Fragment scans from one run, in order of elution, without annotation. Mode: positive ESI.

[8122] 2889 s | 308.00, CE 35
strong (>30%): 307.69
weak (<5%): 265.71

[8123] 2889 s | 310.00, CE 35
strong (>30%): 309.66
weak (<5%): 267.69

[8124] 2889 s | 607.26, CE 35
strong (>30%): 607.02

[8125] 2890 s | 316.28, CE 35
strong (>30%): 315.95
weak (<5%): 105.74 280.92 298.01 298.88

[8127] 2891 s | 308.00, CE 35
strong (>30%): 307.64
weak (<5%): 265.69 279.72 290.17 291.00

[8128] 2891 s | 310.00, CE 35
strong (>30%): 309.66
weak (<5%): 267.65 281.79 291.84

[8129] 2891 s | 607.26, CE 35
strong (>30%): 607.04

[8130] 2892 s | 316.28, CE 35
strong (>30%): 315.95
weak (<5%): 105.78 297.94 298.82

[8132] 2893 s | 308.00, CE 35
strong (>30%): 307.69
weak (<5%): 265.66

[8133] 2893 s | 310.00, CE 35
strong (>30%): 309.67
weak (<5%): 267.64

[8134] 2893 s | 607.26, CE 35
strong (>30%): 607.05
weak (<5%): 395.18

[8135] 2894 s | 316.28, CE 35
strong (>30%): 315.98
weak (<5%): 105.71 297.84 298.80

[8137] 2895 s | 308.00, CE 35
strong (>30%): 307.68
weak (<5%): 265.67

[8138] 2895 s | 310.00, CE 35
strong (>30%): 309.69
weak (<5%): 267.67

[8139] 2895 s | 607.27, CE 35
strong (>30%): 606.99

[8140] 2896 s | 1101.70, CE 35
strong (>30%): 664.98 666.03 1044.24 1084.32
medium (5-30%): 485.01 486.00 647.05 648.14 860.18 892.11 893.11 971.16 1043.31
weak (<5%): 607.03

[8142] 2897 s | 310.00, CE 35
strong (>30%): 309.65
weak (<5%): 245.89 267.64 268.78 281.79 291.09 291.92

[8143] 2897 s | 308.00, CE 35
strong (>30%): 307.69
weak (<5%): 265.67

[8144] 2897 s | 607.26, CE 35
strong (>30%): 607.10
weak (<5%): 395.98

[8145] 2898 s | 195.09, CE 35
strong (>30%): 194.74
weak (<5%): 176.82

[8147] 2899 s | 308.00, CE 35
strong (>30%): 307.72
weak (<5%): 265.62

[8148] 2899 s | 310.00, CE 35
strong (>30%): 309.69
weak (<5%): 267.72

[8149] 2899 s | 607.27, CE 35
strong (>30%): 607.09

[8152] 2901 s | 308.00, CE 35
strong (>30%): 307.72
weak (<5%): 265.73

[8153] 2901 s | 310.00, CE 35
strong (>30%): 309.67
weak (<5%): 267.72

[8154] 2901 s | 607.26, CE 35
strong (>30%): 607.02

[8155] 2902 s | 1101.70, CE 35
strong (>30%): 665.06 666.00 1044.08 1084.28
medium (5-30%): 485.08 485.97 647.01 648.00 892.13 893.08 971.26
weak (<5%): 606.92 608.03 746.04

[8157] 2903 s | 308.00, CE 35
strong (>30%): 307.70
weak (<5%): 265.76

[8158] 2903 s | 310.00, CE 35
strong (>30%): 309.66
weak (<5%): 267.63 281.77 292.05

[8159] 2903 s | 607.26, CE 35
strong (>30%): 607.06
weak (<5%): 395.99

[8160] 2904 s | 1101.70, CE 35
strong (>30%): 665.01 666.01 1044.26 1084.29
medium (5-30%): 485.99 647.03 648.10 860.17 892.27 893.21 1043.61
weak (<5%): 484.75 608.11 835.07

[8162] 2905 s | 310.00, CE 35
strong (>30%): 309.70
weak (<5%): 267.66

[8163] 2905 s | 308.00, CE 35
strong (>30%): 307.67
weak (<5%): 265.72

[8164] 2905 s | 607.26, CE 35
strong (>30%): 607.02

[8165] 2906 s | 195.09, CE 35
strong (>30%): 194.73
weak (<5%): 88.95 106.89 122.87 166.82 175.08 176.81

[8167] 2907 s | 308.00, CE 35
strong (>30%): 307.68
weak (<5%): 265.68

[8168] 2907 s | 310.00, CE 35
strong (>30%): 309.66
weak (<5%): 267.63 268.92 281.90 291.98

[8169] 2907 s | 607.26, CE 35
strong (>30%): 606.99

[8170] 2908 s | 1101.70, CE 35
strong (>30%): 664.97 666.05 1044.20 1084.30
medium (5-30%): 485.10 486.07 608.12 647.07 648.06 891.62 892.44 893.15 1043.52
weak (<5%): 860.11

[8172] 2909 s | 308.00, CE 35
strong (>30%): 307.66
weak (<5%): 265.71

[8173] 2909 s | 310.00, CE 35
strong (>30%): 309.68
weak (<5%): 267.72

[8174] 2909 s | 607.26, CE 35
strong (>30%): 607.01
weak (<5%): 395.76

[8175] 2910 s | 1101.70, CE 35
strong (>30%): 665.04 665.97 1044.29 1084.26
medium (5-30%): 484.97 485.96 646.99 648.13 859.98 891.65 892.30 893.17 1043.60

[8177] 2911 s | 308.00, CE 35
strong (>30%): 307.70
weak (<5%): 265.67

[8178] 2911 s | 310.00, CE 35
strong (>30%): 309.64
weak (<5%): 267.65 268.75 281.88 291.97

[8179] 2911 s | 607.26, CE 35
strong (>30%): 607.08

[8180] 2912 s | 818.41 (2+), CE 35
strong (>30%): 786.45 809.51 810.38 818.17 818.80
medium (5-30%): 471.92 679.65 680.40 736.09 736.85 787.29 1164.30 1165.31
weak (<5%): 811.21

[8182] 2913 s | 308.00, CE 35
strong (>30%): 307.69
weak (<5%): 265.63

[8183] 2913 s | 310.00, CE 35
strong (>30%): 309.69
weak (<5%): 267.67

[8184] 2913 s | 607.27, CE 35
strong (>30%): 607.04
weak (<5%): 396.00

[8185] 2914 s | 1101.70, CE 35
strong (>30%): 665.03 665.98 1044.27 1084.44
medium (5-30%): 485.10 485.97 607.05 646.94 647.99 860.22 892.08 893.10 989.23 1043.57

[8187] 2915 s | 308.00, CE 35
strong (>30%): 307.64
weak (<5%): 265.75 266.81 279.82 287.27 289.89 291.01

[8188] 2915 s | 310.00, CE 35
strong (>30%): 309.73
weak (<5%): 267.74

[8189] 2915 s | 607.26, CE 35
strong (>30%): 606.99
weak (<5%): 396.10

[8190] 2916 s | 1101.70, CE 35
strong (>30%): 664.97 666.02 1044.13 1084.32
medium (5-30%): 485.05 486.00 607.11 647.12 648.05 891.62 892.38 893.14 971.20
weak (<5%): 860.11

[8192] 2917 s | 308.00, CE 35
strong (>30%): 307.70
weak (<5%): 265.68

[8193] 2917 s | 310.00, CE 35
strong (>30%): 309.65
weak (<5%): 267.69 281.73 292.05

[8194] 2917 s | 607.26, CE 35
strong (>30%): 607.01
weak (<5%): 396.18

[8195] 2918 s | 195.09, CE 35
strong (>30%): 194.75
weak (<5%): 134.91 166.83 176.89

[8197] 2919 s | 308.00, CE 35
strong (>30%): 307.69
weak (<5%): 265.70

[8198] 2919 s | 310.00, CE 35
strong (>30%): 309.65
weak (<5%): 267.16 267.76 281.74 291.95

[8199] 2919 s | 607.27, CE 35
strong (>30%): 607.02
weak (<5%): 395.97

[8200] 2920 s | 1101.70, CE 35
strong (>30%): 664.96 666.06 1044.21 1084.28
medium (5-30%): 485.10 486.10 606.93 608.01 647.03 647.97 892.09 893.17 1043.54
weak (<5%): 860.16

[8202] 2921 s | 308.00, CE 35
strong (>30%): 307.71
weak (<5%): 265.72

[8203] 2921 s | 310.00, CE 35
strong (>30%): 309.70
weak (<5%): 267.60

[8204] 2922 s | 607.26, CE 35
strong (>30%): 607.02

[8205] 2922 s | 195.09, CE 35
strong (>30%): 194.71
weak (<5%): 138.86 176.89

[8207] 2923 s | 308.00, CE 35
strong (>30%): 307.70
weak (<5%): 265.67

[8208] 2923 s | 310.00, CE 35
strong (>30%): 309.65
weak (<5%): 267.62 268.84 281.76 290.94 291.92

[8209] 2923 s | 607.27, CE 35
strong (>30%): 607.01
weak (<5%): 396.10

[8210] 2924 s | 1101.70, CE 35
strong (>30%): 665.05 665.99 1044.22 1084.53
medium (5-30%): 485.21 486.04 646.98 648.09 835.09 892.21 893.18 971.37 1043.49 1083.92

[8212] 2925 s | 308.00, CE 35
strong (>30%): 307.70
weak (<5%): 265.75

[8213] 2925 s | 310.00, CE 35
strong (>30%): 309.66
weak (<5%): 267.68 273.90 281.79 291.87

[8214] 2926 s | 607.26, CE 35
strong (>30%): 607.04

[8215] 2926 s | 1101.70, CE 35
strong (>30%): 665.04 666.03 1044.25 1084.31
medium (5-30%): 485.08 646.98 648.04 859.99 891.66 892.41 893.28 971.43 1043.18
weak (<5%): 486.08

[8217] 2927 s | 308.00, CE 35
strong (>30%): 307.72
weak (<5%): 265.62

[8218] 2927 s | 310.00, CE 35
strong (>30%): 309.73
weak (<5%): 267.64

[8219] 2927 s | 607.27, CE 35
strong (>30%): 607.00

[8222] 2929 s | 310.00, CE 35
strong (>30%): 309.63
weak (<5%): 267.64 268.89 281.86 290.95 291.93

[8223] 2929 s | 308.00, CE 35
strong (>30%): 307.70
weak (<5%): 265.75

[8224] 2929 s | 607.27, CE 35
strong (>30%): 607.04
weak (<5%): 396.01

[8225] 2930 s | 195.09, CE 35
strong (>30%): 194.77

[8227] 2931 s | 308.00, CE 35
strong (>30%): 307.68
weak (<5%): 265.66

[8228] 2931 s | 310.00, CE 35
strong (>30%): 309.68
weak (<5%): 267.68

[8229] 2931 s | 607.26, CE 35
strong (>30%): 607.05
weak (<5%): 394.97

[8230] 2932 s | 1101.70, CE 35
strong (>30%): 665.07 666.03 1044.10 1084.26
medium (5-30%): 485.11 486.06 608.10 646.97 647.99 860.10 892.25 893.12 971.18
weak (<5%): 835.16

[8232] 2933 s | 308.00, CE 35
strong (>30%): 307.74
weak (<5%): 265.72

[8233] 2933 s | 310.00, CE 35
strong (>30%): 309.72
weak (<5%): 267.67

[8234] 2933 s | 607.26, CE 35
strong (>30%): 607.05

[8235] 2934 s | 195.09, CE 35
strong (>30%): 194.77

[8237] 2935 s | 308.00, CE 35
strong (>30%): 307.72
weak (<5%): 265.62

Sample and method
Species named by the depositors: Solanum lycopersicum
Acquired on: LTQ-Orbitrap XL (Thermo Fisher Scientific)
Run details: ecotype: Micro-Tom; dev stage: stage 3 fruit; organism: Solanum lycopersicum; tissue: fruit; cultivar: Micro-Tom
Title: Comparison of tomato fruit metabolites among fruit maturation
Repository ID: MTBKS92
